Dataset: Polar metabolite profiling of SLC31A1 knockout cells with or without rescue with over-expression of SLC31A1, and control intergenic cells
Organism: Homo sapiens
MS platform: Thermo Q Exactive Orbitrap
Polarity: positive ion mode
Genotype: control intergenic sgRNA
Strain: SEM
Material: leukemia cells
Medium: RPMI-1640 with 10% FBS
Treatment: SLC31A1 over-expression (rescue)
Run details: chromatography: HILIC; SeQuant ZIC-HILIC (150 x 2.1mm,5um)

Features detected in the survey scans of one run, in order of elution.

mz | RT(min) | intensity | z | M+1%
354.337 | 8.26 | 4.4e5 | - | -
171.064 | 8.26 | 4.0e5 | - | -
486.282 | 8.26 | 3.5e5 | - | -
358.171 | 8.26 | 3.2e5 | - | -
154.044 | 8.28 | 6.3e5 | - | -
186.076 | 8.28 | 5.7e5 | - | -
105.068 | 8.28 | 5.4e5 | - | -
331.259 | 8.28 | 5.2e5 | - | -
107.090 | 8.31 | 2.1e6 | - | -
344.091 | 8.31 | 1.3e6 | 1 | 18
211.071 | 8.31 | 1.3e6 | - | -
167.082 | 8.31 | 8.0e5 | - | -
242.077 | 8.31 | 7.3e5 | - | -
241.082 | 8.31 | 6.1e5 | - | -
273.254 | 8.31 | 4.5e5 | - | -
187.144 | 8.31 | 3.8e5 | - | -
130.164 | 8.31 | 3.6e5 | - | -
140.071 | 8.31 | 3.5e5 | - | -
106.090 | 8.31 | 3.2e5 | - | -
154.098 | 8.33 | 3.6e6 | - | -
126.103 | 8.33 | 3.5e6 | - | -
194.085 | 8.33 | 3.2e6 | - | -
126.066 | 8.33 | 2.8e6 | - | -
145.097 | 8.33 | 2.7e6 | - | -
163.098 | 8.33 | 2.6e6 | - | -
179.093 | 8.33 | 2.6e6 | - | -
123.067 | 8.33 | 2.6e6 | - | -
225.048 | 8.33 | 2.5e6 | - | -
155.093 | 8.33 | 2.5e6 | - | -
167.093 | 8.33 | 2.4e6 | - | -
127.087 | 8.33 | 2.3e6 | - | -
309.065 | 8.33 | 2.2e6 | - | -
87.092 | 8.33 | 2.2e6 | - | -
138.066 | 8.33 | 2.2e6 | - | -
194.103 | 8.33 | 1.9e6 | - | -
193.109 | 8.33 | 1.9e6 | - | -
169.109 | 8.33 | 1.9e6 | - | -
250.051 | 8.33 | 1.9e6 | - | -
270.148 | 8.33 | 1.8e6 | - | -
168.113 | 8.33 | 1.8e6 | - | -
342.203 | 8.33 | 1.8e6 | - | -
295.050 | 8.33 | 1.8e6 | - | -
181.108 | 8.33 | 1.7e6 | - | -
150.103 | 8.33 | 1.7e6 | - | -
162.113 | 8.33 | 1.6e6 | - | -
184.108 | 8.33 | 1.6e6 | - | -
211.119 | 8.33 | 1.6e6 | - | -
195.088 | 8.33 | 1.5e6 | - | -
122.084 | 8.33 | 1.5e6 | - | -
313.176 | 8.33 | 1.5e6 | - | -
208.119 | 8.33 | 1.4e6 | - | -
125.107 | 8.33 | 1.4e6 | - | -
197.103 | 8.33 | 1.4e6 | - | -
104.107 | 8.33 | 1.4e6 | - | -
143.082 | 8.33 | 1.4e6 | - | -
157.097 | 8.33 | 1.4e6 | - | -
207.124 | 8.33 | 1.3e6 | - | -
130.098 | 8.33 | 1.3e6 | - | -
164.093 | 8.33 | 1.3e6 | - | -
284.197 | 8.33 | 1.3e6 | - | -
165.077 | 8.33 | 1.3e6 | - | -
220.119 | 8.33 | 1.3e6 | - | -
209.103 | 8.33 | 1.3e6 | - | -
182.093 | 8.33 | 1.2e6 | - | -
153.077 | 8.33 | 1.2e6 | - | -
205.109 | 8.33 | 1.2e6 | - | -
206.103 | 8.33 | 1.2e6 | - | -
146.118 | 8.33 | 1.2e6 | - | -
141.077 | 8.33 | 1.2e6 | - | -
168.069 | 8.33 | 1.2e6 | - | -
203.103 | 8.33 | 1.2e6 | - | -
232.119 | 8.33 | 1.2e6 | - | -
164.082 | 8.33 | 1.2e6 | - | -
158.118 | 8.33 | 1.1e6 | - | -
155.082 | 8.33 | 1.1e6 | - | -
123.055 | 8.33 | 1.1e6 | - | -
191.093 | 8.33 | 1.1e6 | - | -
196.108 | 8.33 | 1.1e6 | - | -
183.088 | 8.33 | 1.0e6 | - | -
182.081 | 8.33 | 1.0e6 | - | -
223.119 | 8.33 | 1.0e6 | - | -
198.124 | 8.33 | 1.0e6 | - | -
183.124 | 8.33 | 9.6e5 | - | -
180.113 | 8.33 | 9.5e5 | - | -
114.103 | 8.33 | 9.3e5 | - | -
218.103 | 8.33 | 8.8e5 | - | -
188.103 | 8.33 | 8.7e5 | - | -
221.103 | 8.33 | 8.6e5 | - | -
241.155 | 8.33 | 8.5e5 | - | -
159.077 | 8.33 | 8.5e5 | - | -
153.102 | 8.33 | 8.5e5 | - | -
212.139 | 8.33 | 8.4e5 | - | -
127.098 | 8.33 | 8.4e5 | - | -
236.114 | 8.33 | 8.3e5 | - | -
189.114 | 8.33 | 8.2e5 | - | -
200.103 | 8.33 | 8.1e5 | - | -
257.150 | 8.33 | 7.9e5 | - | -
228.124 | 8.33 | 7.9e5 | - | -
180.088 | 8.33 | 7.7e5 | - | -
204.124 | 8.33 | 7.7e5 | - | -
169.097 | 8.33 | 7.6e5 | - | -
248.114 | 8.33 | 7.6e5 | - | -
99.092 | 8.33 | 7.6e5 | - | -
194.092 | 8.33 | 7.5e5 | - | -
185.103 | 8.33 | 7.3e5 | - | -
188.093 | 8.33 | 7.2e5 | - | -
270.054 | 8.33 | 7.1e5 | - | -
224.114 | 8.33 | 6.9e5 | - | -
177.077 | 8.33 | 6.8e5 | - | -
162.103 | 8.33 | 6.8e5 | - | -
217.119 | 8.33 | 6.5e5 | - | -
185.092 | 8.33 | 6.4e5 | - | -
250.130 | 8.33 | 6.4e5 | - | -
235.119 | 8.33 | 6.4e5 | - | -
181.072 | 8.33 | 6.3e5 | - | -
186.087 | 8.33 | 6.2e5 | - | -
172.108 | 8.33 | 6.1e5 | - | -
222.098 | 8.33 | 5.9e5 | - | -
247.130 | 8.33 | 5.9e5 | - | -
307.040 | 8.33 | 5.7e5 | - | -
108.056 | 8.33 | 5.6e5 | - | -
233.114 | 8.33 | 5.6e5 | - | -
180.077 | 8.33 | 5.4e5 | - | -
187.098 | 8.33 | 5.4e5 | - | -
207.088 | 8.33 | 5.4e5 | - | -
196.120 | 8.33 | 5.3e5 | - | -
271.131 | 8.33 | 5.2e5 | - | -
182.129 | 8.33 | 5.2e5 | - | -
259.130 | 8.33 | 5.2e5 | - | -
230.104 | 8.33 | 5.0e5 | - | -
70.065 | 8.33 | 5.0e5 | - | -
261.146 | 8.33 | 5.0e5 | - | -
245.150 | 8.33 | 4.7e5 | - | -
199.119 | 8.33 | 4.7e5 | - | -
99.067 | 8.33 | 4.6e5 | - | -
203.093 | 8.33 | 4.5e5 | - | -
159.113 | 8.33 | 4.4e5 | - | -
241.119 | 8.33 | 4.4e5 | - | -
120.056 | 8.33 | 4.1e5 | - | -
231.124 | 8.33 | 4.0e5 | - | -
221.114 | 8.33 | 3.9e5 | - | -
225.098 | 8.33 | 3.8e5 | - | -
149.071 | 8.33 | 3.8e5 | - | -
198.099 | 8.33 | 3.8e5 | - | -
197.092 | 8.33 | 3.8e5 | - | -
109.040 | 8.33 | 3.4e5 | - | -
279.119 | 8.33 | 3.4e5 | - | -
142.086 | 8.33 | 3.2e5 | - | -
350.121 | 8.36 | 2.0e6 | 1 | 16
431.385 | 8.36 | 3.2e5 | - | -
137.035 | 8.39 | 3.3e6 | - | -
666.133 | 8.39 | 6.4e5 | - | -
121.040 | 8.39 | 4.5e5 | - | -
173.021 | 8.39 | 4.2e5 | - | -
269.040 | 8.41 | 1.8e6 | - | -
102.066 | 8.41 | 1.7e6 | - | -
113.082 | 8.44 | 6.2e5 | - | -
292.116 | 8.44 | 4.3e5 | - | -
214.071 | 8.44 | 3.6e5 | - | -
189.123 | 8.44 | 3.5e5 | - | -
323.013 | 8.47 | 2.7e6 | - | -
319.006 | 8.47 | 1.7e6 | - | -
160.060 | 8.47 | 1.5e6 | - | -
169.061 | 8.47 | 6.0e5 | - | -
384.131 | 8.47 | 5.1e5 | - | -
259.093 | 8.47 | 4.3e5 | - | -
211.019 | 8.47 | 3.3e5 | - | -
181.008 | 8.47 | 3.2e5 | - | -
128.107 | 8.47 | 3.1e5 | - | -
247.140 | 8.49 | 3.7e6 | 1 | 11
244.082 | 8.49 | 3.1e6 | 1 | 9
217.082 | 8.49 | 3.0e6 | - | -
155.045 | 8.49 | 1.6e6 | - | -
303.050 | 8.49 | 1.3e6 | - | -
142.050 | 8.49 | 1.3e6 | - | -
174.087 | 8.49 | 1.1e6 | - | -
244.191 | 8.49 | 1.0e6 | - | -
147.076 | 8.49 | 7.5e5 | - | -
317.171 | 8.49 | 6.0e5 | - | -
407.023 | 8.49 | 5.6e5 | - | -
319.023 | 8.49 | 5.2e5 | - | -
183.099 | 8.49 | 4.7e5 | - | -
275.088 | 8.49 | 4.7e5 | - | -
328.105 | 8.49 | 4.2e5 | - | -
199.071 | 8.49 | 4.1e5 | - | -
288.084 | 8.49 | 4.0e5 | - | -
325.032 | 8.49 | 3.4e5 | - | -
250.988 | 8.49 | 3.3e5 | - | -
260.197 | 8.49 | 3.2e5 | - | -
189.087 | 8.52 | 3.3e6 | 1 | 7
178.071 | 8.52 | 3.0e6 | - | -
298.094 | 8.52 | 2.1e6 | - | -
148.051 | 8.52 | 1.9e6 | - | -
207.098 | 8.52 | 1.6e6 | - | -
226.108 | 8.52 | 1.6e6 | - | -
235.093 | 8.52 | 1.5e6 | - | -
172.060 | 8.52 | 1.4e6 | - | -
130.050 | 8.52 | 1.3e6 | - | -
107.024 | 8.52 | 1.3e6 | - | -
226.082 | 8.52 | 1.3e6 | - | -
146.081 | 8.52 | 1.3e6 | - | -
162.076 | 8.52 | 1.2e6 | - | -
144.042 | 8.52 | 9.8e5 | - | -
148.097 | 8.52 | 9.0e5 | - | -
158.081 | 8.52 | 9.0e5 | - | -
227.103 | 8.52 | 8.7e5 | - | -
246.134 | 8.52 | 7.9e5 | - | -
216.087 | 8.52 | 7.6e5 | - | -
245.114 | 8.52 | 7.1e5 | - | -
760.586 | 8.52 | 6.9e5 | 1 | 44
347.090 | 8.52 | 6.4e5 | - | -
230.114 | 8.52 | 5.9e5 | - | -
297.098 | 8.52 | 5.8e5 | - | -
326.125 | 8.52 | 5.6e5 | - | -
262.129 | 8.52 | 5.6e5 | - | -
287.068 | 8.52 | 5.6e5 | - | -
118.065 | 8.52 | 5.4e5 | - | -
153.066 | 8.52 | 5.0e5 | - | -
788.617 | 8.52 | 5.0e5 | - | -
272.088 | 8.52 | 4.4e5 | - | -
177.088 | 8.52 | 4.3e5 | - | -
786.602 | 8.52 | 4.1e5 | - | -
204.064 | 8.52 | 4.0e5 | - | -
261.072 | 8.52 | 3.9e5 | - | -
261.109 | 8.52 | 3.8e5 | - | -
115.075 | 8.52 | 3.4e5 | - | -
150.076 | 8.52 | 3.2e5 | - | -
208.082 | 8.55 | 2.7e6 | - | -
192.087 | 8.55 | 2.3e6 | - | -
244.118 | 8.55 | 2.3e6 | - | -
175.071 | 8.55 | 1.9e6 | - | -
245.077 | 8.55 | 1.9e6 | - | -
246.109 | 8.55 | 1.7e6 | - | -
405.108 | 8.55 | 1.6e6 | - | -
190.071 | 8.55 | 1.6e6 | - | -
354.039 | 8.55 | 1.5e6 | - | -
201.087 | 8.55 | 1.5e6 | - | -
205.118 | 8.55 | 1.2e6 | - | -
171.040 | 8.55 | 1.1e6 | - | -
139.050 | 8.55 | 1.1e6 | - | -
401.215 | 8.55 | 1.1e6 | - | -
187.108 | 8.55 | 1.0e6 | - | -
127.050 | 8.55 | 9.4e5 | - | -
322.107 | 8.55 | 8.5e5 | - | -
154.061 | 8.55 | 7.9e5 | - | -
205.082 | 8.55 | 7.8e5 | - | -
143.051 | 8.55 | 7.5e5 | - | -
134.081 | 8.55 | 7.5e5 | - | -
326.089 | 8.55 | 7.2e5 | - | -
276.145 | 8.55 | 7.1e5 | - | -
332.147 | 8.55 | 6.9e5 | - | -
174.076 | 8.55 | 6.7e5 | - | -
143.039 | 8.55 | 6.6e5 | - | -
210.088 | 8.55 | 6.2e5 | - | -
216.098 | 8.55 | 6.2e5 | - | -
232.082 | 8.55 | 5.6e5 | - | -
183.076 | 8.55 | 5.1e5 | - | -
212.165 | 8.55 | 5.1e5 | - | -
229.082 | 8.55 | 5.0e5 | - | -
256.093 | 8.55 | 4.5e5 | - | -
165.027 | 8.55 | 4.4e5 | - | -
172.097 | 8.55 | 4.4e5 | - | -
244.093 | 8.55 | 4.1e5 | - | -
92.071 | 8.55 | 4.1e5 | - | -
275.135 | 8.55 | 3.8e5 | - | -
563.112 | 8.55 | 3.7e5 | - | -
144.066 | 8.55 | 3.6e5 | - | -
126.055 | 8.55 | 3.6e5 | - | -
317.182 | 8.55 | 3.5e5 | - | -
128.071 | 8.55 | 3.3e5 | - | -
211.169 | 8.55 | 3.2e5 | - | -
151.050 | 8.55 | 3.2e5 | - | -
148.060 | 8.57 | 2.5e6 | - | -
226.180 | 8.57 | 1.6e6 | 1 | 15
173.056 | 8.57 | 9.5e5 | - | -
238.092 | 8.57 | 8.8e5 | - | -
247.093 | 8.57 | 8.7e5 | - | -
191.103 | 8.57 | 8.6e5 | - | -
352.321 | 8.57 | 7.3e5 | - | -
439.211 | 8.57 | 6.2e5 | - | -
213.087 | 8.57 | 4.1e5 | - | -
156.029 | 8.57 | 4.0e5 | - | -
539.228 | 8.57 | 4.0e5 | - | -
336.326 | 8.57 | 3.4e5 | - | -
332.280 | 8.57 | 3.3e5 | - | -
147.040 | 8.60 | 3.7e6 | - | -
258.045 | 8.60 | 2.7e6 | - | -
338.342 | 8.60 | 2.0e6 | 1 | 25
172.133 | 8.60 | 1.7e6 | - | -
192.050 | 8.60 | 1.6e6 | - | -
336.022 | 8.60 | 1.2e6 | - | -
324.029 | 8.60 | 1.2e6 | - | -
142.061 | 8.60 | 1.1e6 | - | -
375.199 | 8.60 | 8.8e5 | - | -
149.023 | 8.60 | 8.4e5 | - | -
402.068 | 8.60 | 8.1e5 | - | -
447.397 | 8.60 | 7.4e5 | - | -
315.253 | 8.60 | 7.3e5 | - | -
236.077 | 8.60 | 7.3e5 | - | -
402.133 | 8.60 | 7.2e5 | - | -
257.048 | 8.60 | 7.2e5 | - | -
279.159 | 8.60 | 5.9e5 | - | -
314.085 | 8.60 | 5.5e5 | - | -
263.000 | 8.60 | 5.2e5 | - | -
342.121 | 8.60 | 4.8e5 | - | -
200.165 | 8.60 | 4.7e5 | - | -
440.944 | 8.60 | 4.6e5 | - | -
193.082 | 8.60 | 4.4e5 | - | -
193.159 | 8.60 | 3.4e5 | - | -
109.101 | 8.60 | 3.4e5 | - | -
146.045 | 8.60 | 3.1e5 | - | -
202.035 | 8.63 | 3.4e6 | 1 | 8
231.098 | 8.63 | 9.8e5 | - | -
166.071 | 8.63 | 5.0e5 | - | -
218.066 | 8.63 | 3.7e5 | - | -
348.166 | 8.63 | 3.4e5 | - | -
506.108 | 8.65 | 5.8e5 | - | -
246.061 | 8.65 | 4.0e5 | - | -
301.075 | 8.65 | 3.6e5 | - | -
274.092 | 8.68 | 2.7e6 | 1 | 12
302.071 | 8.68 | 1.3e6 | - | -
118.050 | 8.68 | 7.3e5 | - | -
263.087 | 8.68 | 4.7e5 | - | -
202.071 | 8.68 | 3.4e5 | - | -
534.103 | 8.68 | 3.2e5 | - | -
227.066 | 8.71 | 4.1e5 | - | -
430.128 | 8.71 | 4.0e5 | - | -
184.145 | 8.71 | 3.7e5 | - | -
206.066 | 8.73 | 2.7e6 | - | -
161.056 | 8.73 | 1.9e6 | - | -
310.113 | 8.73 | 1.8e6 | - | -
285.047 | 8.73 | 1.3e6 | - | -
292.103 | 8.73 | 1.2e6 | - | -
707.076 | 8.73 | 9.6e5 | - | -
466.058 | 8.73 | 7.4e5 | - | -
316.057 | 8.73 | 7.1e5 | - | -
550.133 | 8.73 | 6.0e5 | - | -
80.948 | 8.73 | 4.4e5 | - | -
159.040 | 8.73 | 4.3e5 | - | -
400.118 | 8.73 | 3.8e5 | - | -
344.042 | 8.73 | 3.7e5 | - | -
446.054 | 8.76 | 3.6e6 | - | -
499.057 | 8.76 | 3.3e6 | - | -
340.048 | 8.76 | 3.1e6 | - | -
444.057 | 8.76 | 2.9e6 | - | -
501.054 | 8.76 | 2.9e6 | - | -
388.080 | 8.76 | 1.9e6 | - | -
146.980 | 8.76 | 1.8e6 | - | -
393.050 | 8.76 | 1.4e6 | - | -
287.044 | 8.76 | 1.0e6 | - | -
177.044 | 8.76 | 1.0e6 | - | -
607.061 | 8.76 | 1.0e6 | - | -
495.064 | 8.76 | 9.9e5 | - | -
164.055 | 8.76 | 8.2e5 | - | -
447.051 | 8.76 | 7.5e5 | - | -
605.063 | 8.76 | 7.4e5 | - | -
364.089 | 8.76 | 7.2e5 | - | -
289.041 | 8.76 | 5.7e5 | - | -
662.061 | 8.76 | 5.7e5 | - | -
660.064 | 8.76 | 5.2e5 | - | -
84.044 | 8.76 | 4.4e5 | - | -
79.450 | 8.76 | 3.1e5 | - | -
344.074 | 8.78 | 1.1e6 | - | -
387.084 | 8.78 | 1.1e6 | - | -
450.048 | 8.78 | 9.9e5 | - | -
124.073 | 8.78 | 7.5e5 | - | -
164.029 | 8.78 | 7.0e5 | - | -
390.061 | 8.78 | 4.8e5 | - | -
240.099 | 8.78 | 4.5e5 | - | -
603.066 | 8.78 | 3.8e5 | - | -
79.229 | 8.78 | 3.2e5 | - | -
448.050 | 8.81 | 2.9e6 | - | -
132.070 | 8.81 | 2.5e6 | - | -
497.060 | 8.81 | 2.5e6 | - | -
336.053 | 8.81 | 2.1e6 | - | -
342.044 | 8.81 | 1.4e6 | - | -
422.051 | 8.81 | 1.1e6 | - | -
283.050 | 8.81 | 1.0e6 | - | -
503.051 | 8.81 | 1.0e6 | - | -
721.056 | 8.81 | 6.8e5 | - | -
395.048 | 8.81 | 6.8e5 | - | -
554.057 | 8.81 | 6.4e5 | - | -
117.076 | 8.81 | 5.6e5 | - | -
609.059 | 8.81 | 3.9e5 | - | -
79.451 | 8.81 | 3.4e5 | - | -
107.065 | 8.84 | 2.4e6 | - | -
305.085 | 8.84 | 2.2e6 | - | -
78.067 | 8.84 | 1.9e6 | - | -
140.082 | 8.84 | 1.9e6 | - | -
194.066 | 8.84 | 1.8e6 | - | -
385.154 | 8.84 | 1.6e6 | - | -
136.087 | 8.84 | 1.6e6 | - | -
442.059 | 8.84 | 1.5e6 | - | -
132.058 | 8.84 | 1.4e6 | - | -
132.106 | 8.84 | 1.4e6 | - | -
391.053 | 8.84 | 1.4e6 | - | -
168.069 | 8.84 | 1.3e6 | - | -
113.071 | 8.84 | 1.2e6 | - | -
138.066 | 8.84 | 1.2e6 | - | -
179.041 | 8.84 | 1.2e6 | - | -
